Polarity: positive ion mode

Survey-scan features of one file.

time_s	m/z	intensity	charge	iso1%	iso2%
692	169.983	1.2e1	-	-	-
692	102.089	6.1e0	-	-	-
692	561.176	2.2e1	-	-	-
692	535.231	5.1e0	-	-	-
693	529.246	2.8e1	-	-	-
693	560.178	1.8e1	-	-	-
693	130.005	1.0e1	-	-	-
693	619.263	1.9e1	-	-	-
693	564.176	1.0e1	-	-	-
694	574.276	7.1e0	-	-	-
694	101.507	6.1e0	-	-	-
695	113.016	2.1e1	-	-	-
695	140.998	1.8e1	-	-	-
695	117.957	1.1e1	-	-	-
695	138.978	1.0e1	-	-	-
695	142.987	7.1e0	-	-	-
695	130.968	2.3e1	-	-	-
696	141.964	4.4e1	-	-	-
696	570.238	1.2e1	-	-	-
696	313.019	8.1e0	-	-	-
696	184.987	2.6e1	-	-	-
696	137.962	7.1e0	-	-	-
697	553.273	1.8e1	-	-	-
697	229.134	9.1e0	-	-	-
697	158.002	2.5e1	-	-	-
697	542.775	1.0e1	-	-	-
698	262.224	2.0e1	-	-	-
698	544.258	1.7e1	-	-	-
698	617.238	1.7e1	-	-	-
698	163.115	5.1e0	-	-	-
698	130.965	1.6e1	-	-	-
698	572.238	1.0e1	-	-	-
699	128.953	2.4e1	-	-	-
700	156.995	8.1e0	-	-	-
700	101.505	6.1e0	-	-	-
701	165.983	1.4e1	-	-	-
701	141.960	5.4e1	-	-	-
702	140.997	1.9e1	-	-	-
702	110.519	9.1e0	-	-	-
702	110.018	3.3e1	-	-	-
702	128.951	2.8e1	-	-	-
702	143.957	2.4e1	-	-	-
702	243.882	9.1e0	-	-	-
702	171.144	5.1e0	-	-	-
703	158.961	4.9e1	-	-	-
703	115.963	2.4e1	-	-	-
703	619.275	1.8e1	-	-	-
703	130.969	1.7e1	-	-	-
703	520.334	1.4e1	-	-	-
703	653.214	1.2e1	-	-	-
703	100.010	1.0e1	-	-	-
703	137.983	6.1e0	-	-	-
703	579.297	4.3e1	-	-	-
703	111.982	1.9e1	-	-	-
703	580.286	1.0e1	-	-	-
704	184.984	2.6e1	-	-	-
705	140.993	1.7e1	-	-	-
705	101.509	6.1e0	-	-	-
705	112.963	1.1e1	-	-	-
706	143.963	2.7e1	-	-	-
706	154.987	2.6e1	-	-	-
706	113.017	1.9e1	-	-	-
706	159.966	9.1e0	-	-	-
707	1115.023	9.1e0	-	-	-
707	153.983	8.1e0	-	-	-
707	184.988	2.6e1	-	-	-
707	1103.048	1.9e1	-	-	-
707	335.151	1.8e1	-	-	-
707	130.010	1.4e1	-	-	-
707	117.955	1.1e1	-	-	-
708	1102.530	1.2e1	-	-	-
708	185.986	5.1e0	-	-	-
709	258.887	9.1e0	-	-	-
709	142.989	8.8e0	-	-	-
709	1104.047	2.1e1	-	-	-
711	143.960	3.6e1	-	-	-
711	115.966	2.4e1	-	-	-
711	130.965	2.0e1	-	-	-
711	182.987	1.4e1	-	-	-
711	126.958	5.6e0	-	-	-
711	223.991	1.1e1	-	-	-
712	111.979	1.2e1	-	-	-
712	138.975	1.0e1	-	-	-
712	522.294	1.2e1	-	-	-
712	112.960	1.1e1	-	-	-
713	753.476	7.1e0	-	-	-
713	102.088	6.1e0	-	-	-
713	165.985	1.6e1	-	-	-
713	100.009	1.2e1	-	-	-
714	158.003	2.0e1	-	-	-
714	507.273	1.8e1	-	-	-
714	243.885	1.2e1	-	-	-
714	313.894	7.1e0	-	-	-
714	101.505	7.1e0	-	-	-
715	489.254	4.8e1	-	-	-
715	465.260	1.1e1	-	-	-
715	223.989	1.0e1	-	-	-
715	163.997	6.1e0	-	-	-
715	128.955	2.5e1	-	-	-
716	705.510	8.1e0	-	-	-
